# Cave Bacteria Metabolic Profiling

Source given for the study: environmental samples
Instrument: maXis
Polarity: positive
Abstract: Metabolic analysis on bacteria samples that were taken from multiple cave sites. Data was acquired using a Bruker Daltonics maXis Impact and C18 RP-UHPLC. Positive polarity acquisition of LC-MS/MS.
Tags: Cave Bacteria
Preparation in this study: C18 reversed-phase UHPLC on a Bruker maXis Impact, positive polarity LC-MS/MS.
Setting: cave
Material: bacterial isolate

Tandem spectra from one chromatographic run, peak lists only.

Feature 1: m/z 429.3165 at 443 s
[(58.0673, 7)|(101.0564, 6)|(121.0605, 6)|(130.0872, 6)|(167.1213, 6)|(187.1267, 6)|(208.0562, 7)|(218.2713, 6)|(220.9312, 6)|(261.1274, 8)|(311.2950, 27)|(312.3023, 17)|(322.1958, 6)|(332.2602, 6)|(337.2500, 6)|(339.2388, 6)|(339.3267, 7)|(343.1999, 6)|(371.1804, 8)|(371.2375, 6)|(383.2599, 7)|(429.3180, 100)]

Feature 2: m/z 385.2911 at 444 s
[(82.9461, 14)|(110.0588, 11)|(123.0811, 11)|(147.1136, 11)|(150.9868, 11)|(159.1121, 11)|(172.1042, 12)|(187.0587, 11)|(190.0147, 12)|(190.9997, 11)|(201.0711, 12)|(213.0694, 11)|(225.0454, 12)|(230.8737, 11)|(235.1154, 11)|(240.0805, 12)|(260.0033, 12)|(308.1968, 13)|(312.0229, 11)|(319.1640, 12)|(324.3265, 11)|(385.2901, 100)]

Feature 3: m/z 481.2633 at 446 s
[(109.1036, 7)|(121.0628, 5)|(132.0833, 5)|(148.9785, 6)|(172.0956, 9)|(179.0076, 5)|(192.1856, 6)|(192.9497, 6)|(207.0941, 6)|(237.0948, 6)|(254.0917, 6)|(257.9912, 6)|(283.0546, 7)|(291.2295, 11)|(317.1422, 5)|(332.0720, 7)|(343.2188, 5)|(351.0486, 6)|(367.8102, 5)|(421.3536, 6)|(479.1699, 10)|(481.2616, 100)]

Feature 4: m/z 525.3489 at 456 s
[(107.0538, 6)|(117.0891, 4)|(127.0603, 5)|(133.0806, 7)|(147.1089, 4)|(166.9955, 4)|(172.1009, 5)|(184.8821, 4)|(186.1112, 4)|(208.0764, 4)|(223.1084, 4)|(224.1309, 4)|(240.0854, 4)|(254.0955, 6)|(271.0842, 4)|(309.1958, 4)|(327.2339, 4)|(329.2021, 7)|(343.2203, 5)|(448.8279, 4)|(493.2078, 4)|(525.3478, 100)]

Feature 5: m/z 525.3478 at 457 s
[(113.1056, 7)|(117.0898, 13)|(148.9348, 7)|(155.0662, 7)|(157.2023, 7)|(193.1707, 7)|(233.9162, 7)|(239.0608, 7)|(254.1017, 10)|(255.1733, 9)|(257.0693, 8)|(294.1848, 8)|(313.1828, 8)|(331.2082, 7)|(342.8549, 8)|(348.0717, 7)|(418.8643, 10)|(428.1501, 7)|(432.2277, 7)|(443.7551, 7)|(447.2909, 8)|(525.3499, 100)]

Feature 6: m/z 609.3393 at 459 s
[(80.9452, 9)|(130.1599, 12)|(163.1341, 9)|(176.9946, 9)|(200.9472, 10)|(245.0729, 10)|(256.1172, 10)|(270.1130, 9)|(283.1282, 9)|(297.2442, 11)|(301.1414, 9)|(307.2157, 9)|(327.2281, 29)|(327.2538, 10)|(328.2275, 11)|(369.9940, 10)|(377.2481, 9)|(405.0383, 8)|(447.1870, 10)|(529.1336, 11)|(576.0661, 11)|(609.3399, 100)]

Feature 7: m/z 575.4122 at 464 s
[(91.0482, 14)|(148.9858, 10)|(159.0094, 9)|(194.8097, 10)|(195.0762, 11)|(205.0823, 10)|(216.0978, 10)|(242.8407, 11)|(250.1716, 9)|(268.1142, 11)|(289.1707, 10)|(297.1072, 12)|(301.1421, 9)|(336.2545, 10)|(340.8520, 16)|(346.7861, 11)|(347.2494, 15)|(362.1784, 10)|(384.2610, 9)|(397.2036, 10)|(572.3081, 10)|(575.4135, 100)]

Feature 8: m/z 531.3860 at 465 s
[(118.0936, 8)|(128.9585, 7)|(133.0629, 7)|(135.0815, 6)|(169.0957, 6)|(172.0961, 7)|(200.1381, 7)|(207.1028, 6)|(217.0779, 7)|(240.0794, 6)|(247.1437, 6)|(254.0991, 15)|(254.9037, 6)|(274.0544, 8)|(274.1498, 8)|(301.1389, 9)|(301.1779, 6)|(319.2250, 8)|(341.2192, 7)|(387.8544, 6)|(487.3015, 7)|(531.3848, 100)]

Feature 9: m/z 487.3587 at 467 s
[(115.0354, 5)|(135.0860, 5)|(156.0455, 4)|(159.0796, 5)|(198.0777, 4)|(204.0843, 5)|(211.1298, 4)|(241.0843, 4)|(242.9243, 4)|(257.0757, 5)|(311.2901, 6)|(312.3026, 7)|(313.3200, 5)|(333.8493, 5)|(349.1109, 4)|(371.2454, 4)|(377.9396, 4)|(378.2063, 4)|(384.2220, 4)|(442.3869, 5)|(470.0062, 5)|(487.3607, 100)]

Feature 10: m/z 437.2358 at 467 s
[(47.9013, 6)|(104.9947, 6)|(130.0878, 6)|(173.0082, 11)|(174.9931, 6)|(175.9964, 8)|(193.0173, 6)|(194.0751, 6)|(201.1219, 6)|(226.0904, 6)|(234.1503, 6)|(263.2476, 6)|(271.0809, 7)|(281.1283, 6)|(290.1281, 6)|(327.3113, 6)|(331.1671, 6)|(351.0524, 7)|(367.1015, 6)|(427.4512, 7)|(435.2166, 8)|(437.2346, 100)]

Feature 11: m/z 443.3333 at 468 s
[(158.0987, 5)|(172.0994, 10)|(185.0443, 5)|(185.1444, 5)|(189.0132, 4)|(191.1067, 8)|(217.0719, 5)|(231.0581, 7)|(254.1075, 8)|(261.1265, 5)|(266.0999, 4)|(266.1842, 5)|(267.0573, 5)|(277.0437, 5)|(279.0956, 5)|(337.0897, 5)|(342.9470, 4)|(356.2109, 5)|(385.2669, 4)|(418.4576, 5)|(441.3248, 6)|(443.3336, 100)]

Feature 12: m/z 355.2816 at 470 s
[(95.0827, 13)|(98.0419, 9)|(105.0742, 16)|(113.0779, 10)|(113.9656, 10)|(118.0937, 11)|(125.9849, 13)|(135.9817, 12)|(157.1002, 9)|(174.9091, 9)|(191.0905, 9)|(233.1660, 10)|(254.8656, 10)|(272.2344, 11)|(273.9425, 12)|(285.1858, 11)|(289.2114, 11)|(307.2068, 10)|(309.2240, 10)|(313.2921, 11)|(317.2628, 12)|(355.2798, 100)]

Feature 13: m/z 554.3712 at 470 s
[(58.0507, 3)|(90.9761, 4)|(138.0852, 3)|(151.0358, 3)|(162.9997, 4)|(207.1368, 3)|(212.0955, 3)|(284.8267, 3)|(290.1394, 6)|(311.9986, 3)|(327.2180, 4)|(353.9898, 3)|(355.1577, 4)|(369.9446, 3)|(394.7316, 3)|(438.2869, 4)|(443.1359, 3)|(459.8528, 4)|(511.2536, 3)|(540.5115, 4)|(546.0854, 3)|(554.3702, 100)]

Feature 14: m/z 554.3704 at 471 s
[(111.1209, 3)|(126.9730, 3)|(128.9608, 4)|(131.0528, 3)|(140.0755, 3)|(177.0318, 3)|(177.1138, 3)|(191.1070, 3)|(244.1436, 3)|(261.0945, 3)|(265.8731, 3)|(277.1730, 3)|(308.1448, 3)|(325.2040, 3)|(387.2479, 4)|(389.2523, 6)|(440.1157, 3)|(447.2885, 4)|(475.0362, 3)|(505.3276, 3)|(531.5740, 3)|(554.3700, 100)]

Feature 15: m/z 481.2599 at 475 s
[(86.0561, 7)|(98.9810, 9)|(109.0996, 6)|(114.0695, 8)|(141.9378, 7)|(148.0168, 8)|(153.1390, 10)|(163.0021, 6)|(164.9341, 6)|(172.0959, 18)|(199.8835, 6)|(252.1234, 6)|(267.0638, 7)|(283.8076, 6)|(315.1912, 6)|(378.7516, 8)|(420.1712, 7)|(424.4195, 6)|(433.2491, 8)|(461.4396, 8)|(479.2910, 7)|(481.2616, 100)]

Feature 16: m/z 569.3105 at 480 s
[(96.9232, 9)|(116.9837, 9)|(158.9944, 9)|(160.0061, 13)|(170.9619, 9)|(172.0928, 13)|(184.8875, 10)|(199.1142, 10)|(213.1102, 8)|(226.9581, 9)|(250.0754, 10)|(311.2987, 13)|(313.2462, 9)|(313.3060, 8)|(333.8131, 8)|(341.1934, 9)|(389.2525, 21)|(493.8350, 10)|(556.4978, 9)|(563.3746, 13)|(567.2993, 9)|(569.3140, 100)]

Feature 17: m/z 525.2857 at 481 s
[(64.9427, 8)|(97.1013, 8)|(137.0663, 9)|(167.1239, 7)|(172.0969, 11)|(173.0997, 8)|(184.8914, 12)|(203.0618, 7)|(243.2341, 8)|(254.0980, 8)|(254.9860, 8)|(255.0971, 7)|(273.1171, 7)|(287.0753, 8)|(305.2378, 9)|(310.8758, 8)|(315.0746, 11)|(321.1585, 8)|(323.8630, 7)|(403.0405, 7)|(498.9145, 8)|(525.2858, 100)]

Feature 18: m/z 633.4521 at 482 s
[(78.0370, 4)|(160.0237, 3)|(173.1599, 4)|(184.8848, 5)|(186.1085, 4)|(209.9847, 4)|(243.0327, 4)|(268.9447, 4)|(288.1912, 4)|(303.2476, 4)|(324.1471, 4)|(339.1738, 4)|(340.8078, 4)|(341.2079, 4)|(351.2274, 4)|(375.2739, 3)|(414.4213, 3)|(497.3178, 4)|(531.7981, 4)|(584.3206, 4)|(590.2892, 3)|(633.4520, 100)]

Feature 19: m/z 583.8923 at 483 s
[(89.0599, 9)|(111.0684, 6)|(134.9959, 6)|(155.0761, 7)|(184.8887, 6)|(191.1261, 6)|(191.1453, 6)|(223.1024, 6)|(244.1620, 6)|(265.0729, 6)|(313.2003, 11)|(322.8849, 6)|(339.1877, 6)|(345.1776, 6)|(364.2581, 6)|(377.2751, 7)|(381.1289, 6)|(525.2955, 7)|(530.3735, 6)|(552.3412, 6)|(563.0582, 6)|(583.8922, 100)]

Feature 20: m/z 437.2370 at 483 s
[(130.0878, 6)|(140.0001, 6)|(145.0858, 6)|(159.0094, 6)|(172.0969, 9)|(172.9690, 5)|(179.0687, 5)|(186.0350, 6)|(208.0965, 6)|(209.0266, 5)|(213.9321, 5)|(225.0663, 5)|(241.0596, 7)|(270.0640, 6)|(323.1636, 5)|(336.1231, 5)|(343.2562, 6)|(393.2162, 5)|(403.3199, 5)|(422.0843, 6)|(435.2249, 9)|(437.2344, 100)]

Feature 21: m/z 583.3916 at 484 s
[(72.9071, 3)|(89.0579, 4)|(133.0840, 4)|(148.0603, 3)|(175.1415, 3)|(186.1166, 2)|(215.0296, 2)|(217.1568, 3)|(221.1412, 5)|(230.9915, 4)|(265.1636, 3)|(291.1921, 3)|(307.2345, 2)|(315.1840, 2)|(337.1042, 2)|(389.2486, 6)|(506.3310, 2)|(525.2908, 3)|(561.9127, 2)|(563.3766, 3)|(581.3471, 2)|(583.3905, 100)]

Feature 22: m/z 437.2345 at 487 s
[(67.9516, 7)|(87.0399, 5)|(103.0545, 6)|(121.0956, 5)|(146.0980, 6)|(175.8461, 6)|(181.8646, 7)|(184.8899, 6)|(185.8874, 6)|(189.1663, 8)|(221.1501, 6)|(241.0504, 5)|(252.8732, 5)|(254.9638, 6)|(270.2209, 6)|(301.1398, 7)|(308.1655, 8)|(333.2684, 6)|(380.1649, 5)|(397.2193, 10)|(404.0668, 6)|(437.2344, 100)]

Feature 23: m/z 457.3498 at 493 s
[(95.0517, 5)|(129.0014, 5)|(135.1161, 4)|(149.0562, 5)|(158.9644, 5)|(164.9188, 4)|(167.0804, 6)|(177.1270, 5)|(179.1034, 4)|(184.8903, 6)|(191.2004, 5)|(202.0323, 6)|(240.0793, 7)|(251.0433, 6)|(256.2796, 5)|(285.0280, 6)|(286.0861, 5)|(326.1760, 5)|(354.9628, 5)|(387.1695, 5)|(398.7462, 5)|(457.3477, 100)]

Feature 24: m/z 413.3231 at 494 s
[(107.9669, 12)|(109.0644, 10)|(119.0856, 9)|(122.9048, 10)|(169.0957, 9)|(172.0397, 7)|(172.0973, 8)|(181.1684, 10)|(185.0092, 8)|(206.9312, 10)|(240.0947, 9)|(255.1989, 9)|(263.0639, 8)|(282.3329, 9)|(287.7967, 8)|(292.9249, 9)|(335.2821, 7)|(343.2288, 11)|(350.1779, 7)|(410.4666, 9)|(411.2045, 8)|(413.3233, 100)]

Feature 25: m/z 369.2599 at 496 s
[(91.0690, 12)|(109.1027, 12)|(121.0978, 13)|(136.0721, 12)|(141.1031, 14)|(151.1555, 13)|(157.1301, 20)|(159.1172, 12)|(184.8863, 19)|(193.1569, 13)|(206.9425, 14)|(213.7897, 13)|(228.1154, 13)|(229.1614, 14)|(253.8858, 13)|(281.1216, 15)|(321.1614, 14)|(323.1351, 12)|(327.2292, 16)|(346.1941, 14)|(349.1801, 15)|(369.2585, 100)]

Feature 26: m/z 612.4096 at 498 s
[(117.0919, 4)|(118.0936, 4)|(133.0856, 4)|(175.0352, 4)|(195.1483, 4)|(206.8139, 5)|(255.1575, 4)|(293.0778, 4)|(331.2159, 4)|(345.2183, 4)|(346.7898, 5)|(389.2548, 7)|(390.2551, 4)|(447.2948, 4)|(455.0102, 4)|(505.3476, 6)|(549.1039, 4)|(574.8979, 4)|(590.6178, 4)|(610.3302, 4)|(610.7673, 4)|(612.4118, 100)]

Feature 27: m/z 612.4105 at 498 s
[(172.1048, 3)|(184.8881, 4)|(186.1086, 4)|(215.1391, 4)|(233.1838, 4)|(247.0999, 4)|(308.0714, 4)|(313.1921, 4)|(314.2144, 5)|(333.2468, 4)|(343.1348, 4)|(371.2350, 4)|(373.2590, 4)|(408.3899, 5)|(447.2932, 4)|(448.2911, 6)|(454.2347, 4)|(505.3352, 11)|(563.3805, 6)|(578.1532, 4)|(604.8573, 4)|(612.4134, 100)]

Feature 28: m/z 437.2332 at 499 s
[(90.9932, 6)|(123.0349, 8)|(139.1125, 8)|(152.0684, 8)|(156.0108, 7)|(172.0996, 7)|(172.1178, 8)|(184.8885, 13)|(185.8863, 12)|(194.8430, 7)|(197.0635, 7)|(206.1056, 8)|(212.0841, 8)|(222.1090, 7)|(243.0390, 8)|(269.8192, 7)|(291.1007, 6)|(302.1653, 10)|(315.3148, 7)|(346.7973, 8)|(410.3324, 8)|(437.2371, 100)]

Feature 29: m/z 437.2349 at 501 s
[(106.0750, 5)|(158.9618, 4)|(164.0723, 4)|(172.0943, 6)|(184.8863, 16)|(190.9668, 4)|(212.0291, 4)|(231.0943, 4)|(245.9451, 4)|(251.0621, 5)|(252.8733, 5)|(262.8414, 4)|(263.9027, 4)|(278.1416, 5)|(289.8370, 4)|(294.1917, 4)|(329.1408, 4)|(363.1664, 4)|(401.2030, 4)|(435.2220, 7)|(435.3161, 7)|(437.2335, 100)]

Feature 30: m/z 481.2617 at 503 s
[(116.0704, 36)|(117.0848, 5)|(133.1018, 11)|(135.0768, 5)|(140.0001, 6)|(172.0936, 6)|(181.1215, 6)|(184.8873, 8)|(188.1233, 6)|(189.0105, 6)|(189.0761, 7)|(201.0233, 6)|(227.1407, 6)|(299.9474, 6)|(313.1370, 6)|(346.8527, 6)|(395.1461, 7)|(421.3659, 8)|(443.8263, 6)|(461.4178, 9)|(479.2574, 8)|(481.2589, 100)]

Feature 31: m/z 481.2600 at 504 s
[(95.0458, 8)|(111.0789, 5)|(116.0696, 13)|(158.0809, 5)|(172.0956, 9)|(184.8910, 5)|(207.1085, 6)|(268.1142, 7)|(277.0504, 6)|(291.2262, 5)|(293.0643, 5)|(299.2594, 5)|(319.2627, 6)|(346.6714, 6)|(358.1833, 5)|(371.0158, 5)|(377.2174, 5)|(391.2205, 5)|(391.3541, 5)|(393.8039, 5)|(453.3116, 5)|(481.2621, 100)]

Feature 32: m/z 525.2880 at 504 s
[(107.0476, 7)|(107.9648, 6)|(135.9260, 9)|(139.0821, 7)|(158.9694, 7)|(159.1649, 6)|(184.8891, 11)|(189.0625, 6)|(203.0662, 6)|(217.0779, 6)|(254.0949, 6)|(256.2605, 7)|(297.2512, 6)|(336.8124, 6)|(351.1754, 7)|(382.3191, 6)|(459.8111, 7)|(484.2915, 6)|(523.2807, 6)|(523.3563, 7)|(523.5916, 6)|(525.2865, 100)]

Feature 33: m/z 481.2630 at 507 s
[(93.0699, 6)|(110.1049, 9)|(145.0118, 6)|(158.0835, 8)|(163.0023, 7)|(172.0951, 25)|(181.0508, 6)|(181.1270, 12)|(208.1369, 8)|(228.0466, 6)|(234.1536, 7)|(237.1287, 6)|(253.1029, 7)|(274.1400, 6)|(319.2607, 6)|(403.7157, 6)|(433.3240, 7)|(437.2639, 6)|(445.7552, 6)|(478.3651, 10)|(479.2503, 10)|(481.2612, 100)]

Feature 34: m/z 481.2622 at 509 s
[(90.9818, 6)|(116.0740, 6)|(125.0940, 5)|(135.1139, 4)|(158.2060, 4)|(163.1097, 7)|(172.0962, 5)|(182.8956, 5)|(184.8876, 14)|(187.1161, 4)|(206.8369, 4)|(234.8111, 4)|(236.1410, 5)|(283.7945, 4)|(302.7912, 4)|(375.3513, 4)|(393.1023, 4)|(432.1413, 4)|(432.2446, 4)|(437.5216, 5)|(479.2734, 6)|(481.2604, 100)]

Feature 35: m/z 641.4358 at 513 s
[(117.0893, 4)|(159.1275, 4)|(184.8866, 6)|(186.1208, 4)|(201.0462, 4)|(224.0569, 4)|(279.0902, 3)|(297.1144, 3)|(302.2002, 3)|(331.2120, 3)|(363.2919, 5)|(365.2686, 5)|(386.7751, 4)|(387.1817, 4)|(389.2451, 4)|(447.2939, 4)|(454.3920, 4)|(505.3538, 5)|(536.2779, 4)|(613.3846, 4)|(621.4157, 3)|(641.4332, 100)]

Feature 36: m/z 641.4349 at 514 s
[(105.9789, 2)|(155.0070, 2)|(157.0979, 2)|(233.0812, 2)|(284.8163, 2)|(291.2140, 2)|(300.7919, 2)|(313.1984, 3)|(321.1982, 2)|(331.2103, 2)|(348.0722, 2)|(356.2864, 2)|(389.2508, 3)|(447.2922, 4)|(505.3364, 3)|(560.6984, 2)|(563.3422, 2)|(573.7696, 2)|(612.8430, 2)|(621.4211, 2)|(638.4930, 2)|(641.4321, 100)]

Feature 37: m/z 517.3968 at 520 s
[(87.0454, 8)|(117.0784, 10)|(124.1088, 8)|(138.0551, 12)|(140.0050, 10)|(140.0659, 8)|(172.0997, 8)|(175.0748, 8)|(254.1299, 9)|(275.9499, 9)|(281.1418, 8)|(313.1373, 8)|(405.2324, 8)|(418.3286, 46)|(419.3373, 9)|(420.3457, 8)|(449.2832, 8)|(473.3048, 9)|(475.3352, 7)|(511.4875, 8)|(515.3877, 30)|(517.3965, 100)]

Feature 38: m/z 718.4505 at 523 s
[(120.9646, 6)|(184.0993, 5)|(184.8877, 7)|(195.0042, 9)|(275.0922, 6)|(346.7865, 7)|(373.2305, 6)|(384.7253, 6)|(442.7848, 6)|(486.2845, 6)|(519.2548, 6)|(534.9988, 5)|(547.2570, 5)|(547.3071, 7)|(570.6313, 6)|(577.5192, 13)|(598.3995, 12)|(606.3282, 8)|(658.4272, 11)|(659.4418, 10)|(716.4422, 8)|(718.4479, 100)]

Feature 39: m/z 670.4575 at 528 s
[(112.0451, 3)|(117.0938, 2)|(121.1026, 3)|(140.0665, 2)|(184.8854, 3)|(192.9918, 3)|(288.1483, 2)|(301.0581, 2)|(307.0789, 2)|(313.1996, 3)|(361.1249, 2)|(388.2485, 3)|(389.2544, 3)|(419.2116, 2)|(427.2883, 3)|(442.2003, 3)|(447.2955, 6)|(467.3011, 3)|(475.0288, 2)|(519.2490, 3)|(527.7098, 2)|(670.4551, 100)]

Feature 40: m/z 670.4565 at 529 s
[(117.0919, 2)|(162.9074, 2)|(172.0996, 2)|(184.0674, 2)|(184.8904, 4)|(186.1201, 2)|(190.8549, 2)|(202.1134, 2)|(222.1572, 2)|(224.1080, 2)|(300.7858, 3)|(311.2917, 3)|(346.7865, 2)|(389.2519, 5)|(395.9700, 2)|(445.2756, 2)|(447.2998, 3)|(448.2983, 3)|(505.3404, 4)|(622.0296, 2)|(668.4036, 3)|(670.4552, 100)]

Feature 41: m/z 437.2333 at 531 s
[(100.0679, 6)|(109.0632, 8)|(115.0848, 6)|(139.1129, 8)|(142.9774, 7)|(149.0979, 8)|(171.1132, 7)|(186.1118, 8)|(213.1136, 6)|(218.1048, 6)|(223.0081, 6)|(229.1558, 6)|(230.1351, 6)|(268.1182, 9)|(273.1541, 6)|(274.0748, 7)|(342.7971, 6)|(347.0278, 6)|(389.2817, 6)|(401.8176, 6)|(435.3200, 9)|(437.2358, 100)]

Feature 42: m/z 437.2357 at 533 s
[(81.0707, 6)|(95.0829, 6)|(103.9121, 6)|(158.9622, 6)|(158.9948, 6)|(164.9217, 7)|(184.8930, 8)|(185.8904, 6)|(208.2232, 6)|(233.1634, 8)|(253.8725, 7)|(254.0978, 7)|(262.1013, 6)|(267.1103, 6)|(336.1605, 6)|(344.3001, 6)|(373.3521, 6)|(386.2322, 7)|(420.2538, 6)|(434.3263, 7)|(435.3229, 9)|(437.2352, 100)]

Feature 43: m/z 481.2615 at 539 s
[(116.0696, 7)|(131.9485, 4)|(148.1885, 6)|(161.1345, 4)|(162.0416, 5)|(166.9158, 4)|(177.1136, 4)|(184.8849, 11)|(190.9035, 5)|(234.1168, 5)|(240.0791, 4)|(249.1507, 8)|(252.2382, 5)|(290.1110, 4)|(300.8052, 4)|(322.1353, 5)|(384.3427, 4)|(412.1945, 4)|(437.2975, 4)|(445.2679, 5)|(461.2345, 5)|(481.2610, 100)]

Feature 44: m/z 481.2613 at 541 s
[(146.0572, 6)|(162.9133, 5)|(172.0961, 5)|(172.9925, 7)|(184.8900, 7)|(184.9890, 6)|(186.1211, 6)|(194.0834, 5)|(283.3088, 5)|(285.2595, 6)|(297.7413, 5)|(303.2650, 6)|(309.2133, 6)|(319.3052, 5)|(342.8254, 5)|(356.0195, 5)|(379.0262, 5)|(413.1719, 6)|(419.3444, 5)|(434.1473, 9)|(479.2643, 26)|(481.2611, 100)]

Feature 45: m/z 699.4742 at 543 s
[(115.0887, 4)|(117.0955, 3)|(118.0979, 3)|(120.9678, 3)|(137.0684, 10)|(167.1548, 4)|(172.0976, 3)|(175.1352, 3)|(186.1247, 4)|(195.0233, 3)|(240.0761, 4)|(242.8503, 4)|(244.0918, 4)|(282.2592, 3)|(349.2334, 3)|(445.2680, 3)|(447.2875, 5)|(451.6581, 4)|(473.1703, 3)|(498.8835, 4)|(619.3896, 3)|(699.4745, 100)]

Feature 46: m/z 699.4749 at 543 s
[(137.0705, 3)|(184.8933, 3)|(186.1111, 3)|(198.2287, 3)|(206.1340, 3)|(220.9963, 3)|(233.1746, 3)|(329.1876, 3)|(331.2139, 3)|(332.0646, 3)|(387.2435, 3)|(389.2508, 5)|(447.2905, 7)|(448.7856, 3)|(505.3271, 3)|(506.3427, 3)|(563.3674, 5)|(565.4426, 3)|(642.8189, 3)|(679.4653, 4)|(692.0872, 3)|(699.4728, 100)]

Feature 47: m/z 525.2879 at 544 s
[(85.0631, 5)|(145.1026, 8)|(172.0969, 17)|(179.0634, 6)|(184.8913, 6)|(185.8844, 8)|(195.0788, 5)|(204.1041, 5)|(250.9045, 6)|(252.8858, 7)|(267.2002, 5)|(285.8170, 7)|(341.2078, 6)|(392.1304, 5)|(427.1634, 6)|(464.1891, 6)|(477.3607, 6)|(479.2692, 6)|(486.1039, 6)|(522.5869, 6)|(523.2705, 12)|(525.2839, 100)]

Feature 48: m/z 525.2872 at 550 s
[(107.0949, 8)|(139.0727, 9)|(167.0649, 7)|(168.0323, 8)|(169.1034, 7)|(172.0996, 7)|(184.8905, 23)|(207.1084, 8)|(212.1358, 7)|(220.8783, 7)|(284.8132, 10)|(301.1385, 10)|(335.2201, 7)|(382.1559, 7)|(391.0710, 8)|(412.7357, 7)|(414.1908, 7)|(422.1580, 7)|(482.2114, 7)|(522.6029, 15)|(523.5018, 7)|(525.2855, 100)]

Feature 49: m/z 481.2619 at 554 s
[(98.9158, 5)|(112.0511, 5)|(121.0344, 4)|(146.0260, 6)|(158.0809, 5)|(172.0984, 6)|(173.1025, 5)|(183.1860, 7)|(184.8886, 6)|(225.2335, 4)|(254.1163, 6)|(268.1143, 4)|(279.1123, 4)|(289.1336, 5)|(297.7998, 4)|(315.1913, 4)|(332.9784, 5)|(366.3365, 6)|(399.3539, 4)|(479.2580, 5)|(479.4046, 5)|(481.2604, 100)]

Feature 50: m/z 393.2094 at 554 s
[(99.0621, 7)|(111.0811, 7)|(123.1165, 7)|(126.9931, 8)|(134.0968, 7)|(141.1055, 7)|(147.1162, 7)|(149.0267, 7)|(158.1459, 7)|(172.0984, 16)|(184.8890, 10)|(186.1113, 8)|(188.0907, 7)|(189.0051, 6)|(201.0911, 7)|(233.1417, 7)|(233.2206, 7)|(236.8960, 7)|(241.0598, 8)|(375.3127, 7)|(391.1960, 12)|(393.2087, 100)]

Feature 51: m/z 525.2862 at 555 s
[(116.9708, 7)|(149.0901, 6)|(150.0918, 6)|(165.1639, 6)|(169.9990, 7)|(184.8848, 14)|(191.1152, 6)|(193.0105, 6)|(199.1451, 9)|(242.2865, 6)|(253.8795, 6)|(264.1224, 7)|(276.9578, 7)|(298.3475, 8)|(343.1967, 6)|(362.2995, 7)|(522.5925, 9)|(522.7108, 6)|(523.2108, 8)|(523.2916, 13)|(523.6022, 12)|(525.2887, 100)]

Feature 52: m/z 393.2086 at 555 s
[(105.0905, 10)|(109.1017, 11)|(146.0860, 10)|(163.1443, 10)|(172.0944, 16)|(172.1152, 11)|(184.8872, 18)|(185.8917, 10)|(186.1032, 10)|(189.1308, 10)|(203.1058, 10)|(211.1414, 10)|(259.1279, 10)|(263.2541, 10)|(274.0905, 12)|(323.1366, 11)|(332.3040, 12)|(334.2854, 12)|(345.3144, 10)|(346.2052, 11)|(391.2637, 17)|(393.2087, 100)]

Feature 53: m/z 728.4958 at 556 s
[(159.0771, 3)|(172.1021, 3)|(184.8842, 4)|(184.9817, 3)|(186.1193, 3)|(215.1462, 3)|(233.1707, 3)|(246.7533, 3)|(284.8191, 4)|(293.1220, 3)|(337.1845, 3)|(350.2818, 3)|(390.2432, 4)|(461.2346, 3)|(506.3166, 3)|(528.2332, 3)|(533.3028, 3)|(586.4849, 3)|(589.4927, 3)|(671.4087, 3)|(672.4341, 4)|(728.4950, 100)]

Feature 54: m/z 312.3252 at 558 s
[(57.0043, 11)|(95.0820, 10)|(98.9988, 12)|(105.0354, 14)|(105.0680, 9)|(121.0366, 10)|(125.0984, 10)|(131.0845, 11)|(135.1161, 14)|(143.0103, 10)|(156.1076, 9)|(167.1111, 14)|(175.0720, 9)|(176.9894, 10)|(200.8570, 10)|(201.1981, 10)|(209.1186, 16)|(211.8844, 11)|(214.8693, 10)|(225.7677, 10)|(310.2873, 13)|(312.3257, 100)]

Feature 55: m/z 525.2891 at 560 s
[(101.0624, 4)|(133.0969, 5)|(166.0516, 5)|(172.0928, 5)|(186.1085, 5)|(229.0922, 6)|(251.1188, 4)|(254.9670, 5)|(260.9531, 5)|(277.2026, 5)|(316.2296, 4)|(329.2058, 5)|(341.9906, 5)|(356.1959, 4)|(388.0892, 4)|(431.3837, 5)|(433.0547, 5)|(433.2988, 4)|(452.2625, 5)|(486.8582, 5)|(522.5898, 5)|(525.2866, 100)]

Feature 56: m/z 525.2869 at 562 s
[(123.1164, 5)|(151.1481, 7)|(153.0235, 4)|(171.1179, 4)|(179.1406, 5)|(184.8906, 6)|(190.1080, 5)|(190.9031, 5)|(240.1008, 5)|(264.0546, 5)|(274.9633, 7)|(281.2483, 4)|(307.1928, 5)|(325.8888, 5)|(359.2148, 8)|(387.2461, 8)|(437.3643, 5)|(477.3312, 5)|(495.8380, 5)|(522.5925, 10)|(523.2697, 12)|(525.2867, 100)]

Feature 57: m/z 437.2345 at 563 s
[(99.0582, 5)|(107.9689, 7)|(163.0859, 6)|(165.1230, 5)|(169.0931, 5)|(172.0970, 5)|(175.1536, 6)|(184.8880, 5)|(186.1136, 6)|(211.7687, 6)|(221.1147, 5)|(247.1436, 6)|(276.2767, 5)|(291.2126, 5)|(293.1868, 5)|(297.1894, 5)|(345.3235, 6)|(419.3853, 5)|(435.2567, 5)|(435.3784, 6)|(435.5154, 5)|(437.2341, 100)]

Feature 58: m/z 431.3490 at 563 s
[(101.0584, 21)|(119.0525, 17)|(147.1186, 14)|(159.1017, 15)|(190.9833, 15)|(207.1056, 14)|(213.0434, 17)|(219.0239, 15)|(234.1656, 16)|(245.1633, 14)|(246.0573, 16)|(259.2124, 15)|(264.1967, 14)|(269.1959, 14)|(293.2004, 13)|(321.3759, 14)|(348.1089, 18)|(355.3074, 14)|(375.3087, 14)|(429.1782, 14)|(429.3374, 28)|(431.3457, 100)]

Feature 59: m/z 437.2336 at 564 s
[(87.0455, 5)|(105.0660, 4)|(109.0984, 8)|(116.0739, 4)|(133.0629, 5)|(147.1355, 4)|(165.1614, 4)|(183.0380, 4)|(184.8878, 4)|(196.0157, 4)|(210.8210, 4)|(215.1842, 4)|(233.2357, 4)|(270.3157, 4)|(274.9402, 4)|(295.1881, 4)|(318.1839, 4)|(353.2271, 5)|(375.3588, 4)|(383.8637, 4)|(390.3164, 4)|(437.2343, 100)]

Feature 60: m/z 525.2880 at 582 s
[(135.1184, 7)|(144.0796, 7)|(177.1243, 6)|(190.1052, 6)|(190.8972, 15)|(193.1210, 7)|(202.0110, 6)|(208.9950, 7)|(265.1216, 7)|(269.0524, 6)|(270.3222, 8)|(357.1495, 6)|(387.2633, 8)|(397.1719, 6)|(427.8418, 6)|(452.9645, 6)|(471.0498, 7)|(479.3521, 7)|(521.1031, 6)|(522.5890, 9)|(523.2711, 9)|(525.2861, 100)]
